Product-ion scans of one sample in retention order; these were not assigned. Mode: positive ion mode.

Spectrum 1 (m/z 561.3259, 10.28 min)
(109.100, 3.7%), (123.071, 4.8%), (124.087, 4.9%), (158.116, 4.0%), (158.966, 2.8%), (175.033, 2.9%), (184.890, 4.4%), (205.050, 2.9%), (240.812, 2.8%), (323.037, 2.8%), (390.977, 5.1%), (406.324, 3.2%), (422.966, 3.1%), (457.285, 7.2%), (515.302, 6.1%), (515.347, 4.7%), (516.251, 3.7%), (516.295, 5.7%), (516.335, 6.6%), (518.975, 4.4%), (558.378, 3.5%), (559.077, 7.4%), (559.121, 3.7%), (559.265, 3.2%), (559.376, 69.0%), (559.512, 25.7%), (559.644, 3.3%), (561.323, 100.0%)

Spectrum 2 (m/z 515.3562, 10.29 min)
(140.067, 5.2%), (142.132, 3.9%), (157.124, 7.1%), (176.038, 3.4%), (180.110, 3.4%), (205.043, 3.6%), (216.928, 5.0%), (261.133, 3.9%), (276.951, 4.3%), (285.261, 3.7%), (291.164, 3.7%), (314.969, 4.1%), (381.297, 3.6%), (427.269, 2.8%), (431.032, 2.8%), (447.785, 3.2%), (455.250, 3.4%), (457.347, 2.8%), (457.386, 3.0%), (473.311, 3.2%), (512.385, 8.0%), (513.341, 6.9%), (515.351, 100.0%)

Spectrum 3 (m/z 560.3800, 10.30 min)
(80.948, 35.4%), (87.045, 14.0%), (125.084, 29.3%), (137.095, 15.9%), (158.962, 17.1%), (198.127, 17.1%), (226.918, 15.9%), (226.956, 29.9%), (233.068, 14.0%), (263.047, 20.1%), (346.772, 24.4%), (422.856, 19.5%), (425.153, 22.6%), (437.183, 14.6%), (451.189, 15.2%), (457.274, 54.9%), (469.036, 15.2%), (469.318, 14.0%), (479.319, 25.6%), (497.236, 17.7%), (515.318, 100.0%), (521.974, 16.5%), (540.033, 19.5%), (540.386, 15.9%), (541.404, 15.2%), (554.855, 26.8%), (557.389, 17.1%), (558.411, 22.6%)

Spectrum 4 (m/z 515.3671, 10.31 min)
(120.009, 72.9%), (146.985, 43.2%), (175.961, 70.3%), (242.275, 45.9%), (256.275, 72.9%), (284.305, 51.3%), (341.201, 64.8%), (346.326, 48.6%), (348.947, 48.6%), (362.994, 56.7%), (427.298, 48.6%), (449.297, 43.2%), (458.279, 64.8%), (467.377, 75.7%), (469.297, 100.0%), (470.321, 75.7%), (512.496, 48.6%), (513.334, 72.9%), (513.406, 94.6%)

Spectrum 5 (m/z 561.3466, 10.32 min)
(90.984, 7.0%), (123.118, 4.3%), (167.069, 5.9%), (173.092, 4.1%), (183.061, 4.5%), (245.233, 5.6%), (310.310, 20.3%), (322.964, 4.5%), (353.221, 5.4%), (372.171, 7.9%), (396.976, 4.1%), (410.934, 4.5%), (424.997, 4.3%), (426.931, 4.1%), (427.297, 4.5%), (445.268, 6.1%), (456.296, 4.5%), (457.270, 7.0%), (480.322, 5.7%), (515.310, 4.5%), (516.237, 4.1%), (516.703, 4.1%), (531.346, 4.1%), (539.904, 6.3%), (545.659, 5.0%), (559.382, 100.0%), (559.517, 55.5%), (559.801, 4.7%)

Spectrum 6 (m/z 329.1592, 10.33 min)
(90.976, 13.2%), (91.978, 5.4%), (132.985, 4.9%), (161.018, 5.8%), (193.065, 7.8%), (203.026, 7.6%), (215.940, 8.5%), (261.108, 6.7%), (263.118, 4.5%), (270.983, 5.1%), (283.152, 8.7%), (310.970, 7.4%), (327.316, 6.7%), (327.382, 13.4%), (329.159, 100.0%)

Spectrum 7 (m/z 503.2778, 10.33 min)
(82.949, 4.5%), (90.975, 8.6%), (135.002, 4.9%), (152.037, 3.9%), (201.145, 5.3%), (247.906, 3.1%), (254.986, 4.0%), (320.818, 5.3%), (341.186, 6.3%), (344.175, 4.9%), (371.229, 5.0%), (374.129, 3.9%), (375.018, 3.4%), (392.272, 3.4%), (399.236, 3.4%), (411.277, 11.5%), (437.229, 3.4%), (454.104, 3.7%), (457.269, 4.9%), (458.280, 3.2%), (464.959, 4.4%), (477.290, 7.9%), (478.790, 6.6%), (500.390, 3.1%), (500.786, 8.6%), (501.337, 7.3%), (501.385, 6.3%), (503.284, 100.0%)

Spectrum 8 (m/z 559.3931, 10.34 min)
(82.943, 12.8%), (95.085, 17.3%), (126.087, 23.1%), (135.094, 12.8%), (141.165, 15.4%), (145.080, 17.9%), (158.965, 16.0%), (165.118, 19.9%), (177.111, 19.2%), (203.127, 29.5%), (240.161, 20.5%), (258.046, 12.8%), (388.869, 14.1%), (426.185, 12.8%), (434.967, 16.0%), (446.102, 12.2%), (457.283, 28.2%), (469.317, 13.5%), (475.009, 16.0%), (490.953, 20.5%), (491.000, 16.7%), (496.295, 14.7%), (515.318, 100.0%), (556.363, 24.3%), (556.536, 16.7%), (556.579, 14.1%), (557.262, 14.7%), (557.367, 25.6%)

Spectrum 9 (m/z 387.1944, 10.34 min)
(90.978, 6.0%), (95.086, 3.2%), (168.077, 7.2%), (267.153, 3.3%), (284.811, 3.2%), (316.847, 3.0%), (338.337, 4.2%), (341.196, 13.7%), (342.138, 4.7%), (342.197, 8.3%), (385.258, 29.7%), (385.300, 8.5%), (387.197, 100.0%)

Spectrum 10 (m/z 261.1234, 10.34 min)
(90.977, 100.0%), (152.969, 36.4%), (161.104, 53.0%), (193.008, 30.3%), (204.065, 36.4%), (215.899, 50.0%), (216.109, 45.5%), (246.155, 34.8%)

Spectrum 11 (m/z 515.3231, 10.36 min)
(90.977, 15.6%), (135.009, 9.9%), (158.964, 9.9%), (175.035, 17.5%), (185.948, 14.6%), (201.025, 8.5%), (209.079, 21.7%), (220.088, 13.7%), (223.077, 15.6%), (246.103, 11.8%), (260.767, 11.3%), (328.990, 12.3%), (378.819, 9.4%), (380.936, 8.5%), (388.189, 13.7%), (411.282, 9.9%), (469.305, 10.9%), (510.681, 9.0%), (512.509, 16.0%), (513.345, 9.9%), (513.379, 8.0%), (513.510, 7.6%), (515.317, 100.0%)

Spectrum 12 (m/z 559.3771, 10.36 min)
(87.043, 5.3%), (99.993, 7.8%), (107.964, 5.8%), (123.037, 3.4%), (125.074, 6.4%), (139.073, 4.6%), (158.957, 4.9%), (177.106, 3.6%), (201.858, 3.6%), (203.126, 7.0%), (216.914, 3.6%), (224.140, 5.3%), (226.948, 5.8%), (255.165, 3.4%), (321.992, 3.7%), (458.284, 3.9%), (469.311, 6.8%), (478.991, 3.6%), (512.436, 7.6%), (513.341, 3.9%), (515.325, 17.3%), (516.322, 7.6%), (555.885, 3.6%), (556.227, 6.3%), (556.381, 4.6%), (556.809, 4.1%), (557.361, 9.3%), (559.380, 100.0%)

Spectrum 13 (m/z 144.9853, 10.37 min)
(87.063, 2.3%), (103.954, 1.9%), (106.053, 2.3%), (121.966, 100.0%), (122.962, 2.9%), (123.965, 2.3%), (131.962, 10.7%), (144.982, 42.5%)

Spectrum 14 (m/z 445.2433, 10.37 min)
(101.096, 2.3%), (140.042, 4.1%), (226.957, 3.8%), (228.082, 3.4%), (229.773, 2.6%), (242.937, 3.4%), (277.100, 3.8%), (284.155, 2.2%), (297.912, 3.7%), (304.968, 2.7%), (307.221, 3.8%), (341.197, 2.7%), (364.977, 3.0%), (376.940, 3.6%), (376.985, 2.5%), (377.205, 2.6%), (378.011, 2.7%), (379.068, 2.3%), (399.231, 12.0%), (400.244, 13.8%), (401.163, 2.7%), (440.831, 3.0%), (442.216, 2.6%), (442.376, 3.1%), (443.286, 6.3%), (443.335, 11.4%), (445.243, 100.0%)

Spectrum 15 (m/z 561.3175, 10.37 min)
(158.952, 5.2%), (182.118, 3.8%), (184.886, 4.5%), (233.170, 3.0%), (271.154, 2.8%), (357.144, 2.9%), (363.873, 3.3%), (383.354, 4.6%), (411.280, 5.7%), (415.196, 3.6%), (417.031, 4.1%), (457.263, 2.8%), (482.955, 3.0%), (488.720, 3.8%), (493.929, 3.5%), (494.948, 3.6%), (497.227, 2.8%), (503.262, 2.9%), (513.348, 3.0%), (514.380, 4.6%), (515.302, 8.3%), (516.328, 3.8%), (517.269, 3.0%), (536.361, 3.5%), (554.119, 3.8%), (559.305, 8.0%), (559.382, 100.0%), (559.514, 42.3%)

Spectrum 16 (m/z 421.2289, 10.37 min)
(82.944, 5.1%), (90.975, 7.2%), (120.968, 7.4%), (131.059, 6.7%), (133.087, 6.0%), (141.081, 6.7%), (146.986, 23.1%), (204.046, 5.1%), (216.917, 7.6%), (221.055, 17.4%), (222.062, 7.4%), (252.013, 4.4%), (286.994, 7.2%), (321.149, 23.1%), (353.265, 5.8%), (364.189, 5.3%), (377.320, 10.9%), (378.365, 4.2%), (387.282, 6.9%), (418.260, 4.4%), (419.156, 6.0%), (419.273, 4.9%), (421.234, 100.0%)

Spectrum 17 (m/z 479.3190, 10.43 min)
(98.981, 2.4%), (124.938, 7.7%), (158.961, 2.5%), (178.898, 2.8%), (187.099, 4.0%), (226.953, 3.1%), (242.087, 3.6%), (250.222, 3.1%), (274.119, 2.2%), (278.146, 2.7%), (286.983, 2.5%), (307.177, 3.3%), (311.140, 4.2%), (329.153, 4.6%), (339.197, 3.3%), (347.016, 2.2%), (388.240, 2.7%), (419.277, 2.8%), (426.232, 2.2%), (476.214, 2.7%), (476.284, 5.9%), (476.345, 2.6%), (479.323, 100.0%)

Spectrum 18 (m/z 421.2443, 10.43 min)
(80.949, 17.6%), (146.983, 52.0%), (171.136, 17.6%), (183.207, 19.2%), (195.120, 24.8%), (216.910, 20.0%), (221.046, 15.2%), (226.952, 33.6%), (241.184, 20.0%), (243.136, 20.8%), (286.993, 13.6%), (295.077, 16.0%), (305.205, 15.2%), (314.062, 17.6%), (321.146, 100.0%), (322.169, 26.4%), (353.274, 20.8%), (354.972, 24.0%), (373.036, 18.4%), (379.306, 19.2%), (389.708, 29.6%), (419.156, 17.6%), (419.217, 19.2%), (419.276, 31.2%)

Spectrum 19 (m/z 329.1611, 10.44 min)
(90.978, 5.3%), (158.965, 5.1%), (165.117, 4.6%), (190.968, 13.0%), (228.106, 6.3%), (263.012, 7.5%), (283.146, 13.3%), (309.192, 5.3%), (327.043, 4.8%), (327.228, 8.7%), (327.383, 6.0%), (329.156, 100.0%)

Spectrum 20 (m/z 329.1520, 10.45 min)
(90.977, 21.5%), (92.985, 5.8%), (162.984, 7.8%), (187.225, 4.8%), (190.898, 9.9%), (244.082, 5.3%), (250.765, 9.4%), (272.975, 6.3%), (287.817, 5.8%), (305.007, 8.1%), (326.750, 4.8%), (327.152, 7.1%), (327.203, 7.6%), (327.232, 16.0%), (327.371, 8.1%), (329.157, 100.0%)

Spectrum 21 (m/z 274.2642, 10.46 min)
(80.945, 60.0%), (90.978, 95.0%), (106.096, 75.0%), (107.971, 100.0%), (204.978, 65.0%), (216.918, 45.0%), (226.946, 57.5%), (232.099, 42.5%), (255.250, 55.0%)

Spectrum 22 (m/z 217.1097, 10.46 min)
(80.947, 15.6%), (82.946, 10.9%), (90.978, 12.3%), (130.998, 3.4%), (158.966, 4.0%), (217.106, 100.0%)

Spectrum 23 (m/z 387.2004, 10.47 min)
(80.946, 4.7%), (90.977, 7.0%), (131.037, 2.3%), (177.117, 2.2%), (198.127, 3.0%), (200.011, 2.7%), (218.922, 2.0%), (234.986, 2.1%), (245.079, 3.0%), (273.147, 2.3%), (302.173, 2.6%), (318.991, 2.3%), (340.352, 2.7%), (341.191, 10.8%), (344.200, 1.9%), (345.002, 2.0%), (345.136, 2.5%), (346.952, 2.6%), (346.985, 2.6%), (357.162, 2.7%), (385.224, 3.2%), (385.253, 13.5%), (385.296, 4.6%), (387.199, 100.0%)

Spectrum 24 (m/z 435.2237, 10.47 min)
(98.985, 100.0%), (115.079, 7.3%), (116.996, 6.7%), (136.958, 4.3%), (175.102, 3.7%), (221.059, 6.1%), (264.990, 5.5%), (267.188, 9.4%), (268.817, 3.3%), (279.193, 3.7%), (280.139, 3.9%), (298.975, 3.9%), (300.109, 4.5%), (308.950, 4.1%), (317.212, 4.9%), (335.121, 8.6%), (347.097, 5.7%), (365.188, 4.1%), (368.995, 3.7%), (377.231, 4.7%), (392.978, 4.1%), (393.323, 6.9%), (412.928, 5.3%), (415.248, 3.9%), (432.266, 6.1%), (433.159, 3.3%), (433.219, 3.7%), (433.332, 3.3%)

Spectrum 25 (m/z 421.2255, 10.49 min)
(90.976, 16.7%), (117.962, 34.3%), (141.090, 25.5%), (141.976, 18.6%), (146.982, 60.8%), (147.985, 34.3%), (151.098, 17.6%), (158.966, 30.4%), (166.995, 28.4%), (183.206, 22.6%), (203.047, 20.6%), (203.143, 27.4%), (216.929, 24.5%), (221.041, 22.6%), (221.057, 25.5%), (226.954, 18.6%), (269.004, 19.6%), (319.126, 16.7%), (321.149, 100.0%), (372.983, 20.6%), (378.055, 18.6%), (379.974, 17.6%), (386.967, 18.6%), (419.184, 18.6%), (419.287, 28.4%)

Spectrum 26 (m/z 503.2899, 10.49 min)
(80.947, 6.4%), (87.046, 6.7%), (220.981, 3.6%), (227.088, 2.6%), (300.879, 2.9%), (325.047, 3.4%), (334.000, 3.9%), (347.166, 2.9%), (353.237, 2.8%), (357.263, 2.8%), (359.038, 3.4%), (365.159, 3.3%), (369.225, 3.1%), (393.266, 7.0%), (399.241, 4.4%), (435.203, 2.9%), (436.978, 5.1%), (445.231, 3.1%), (457.280, 4.4%), (458.270, 7.5%), (462.983, 2.9%), (465.017, 3.6%), (483.002, 5.7%), (484.360, 3.9%), (485.018, 3.9%), (500.980, 2.9%), (501.337, 7.3%), (503.286, 100.0%)

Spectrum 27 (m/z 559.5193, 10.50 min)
(203.128, 0.6%), (559.518, 100.0%)

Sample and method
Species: Homo sapiens
Mass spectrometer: maXis
Study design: Untargeted LC-MS/MS metabolomics of fecal swab samples from a large citizen-science human gut cohort.
This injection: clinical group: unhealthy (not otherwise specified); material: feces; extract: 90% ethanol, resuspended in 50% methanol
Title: AmericanGut3K dataset
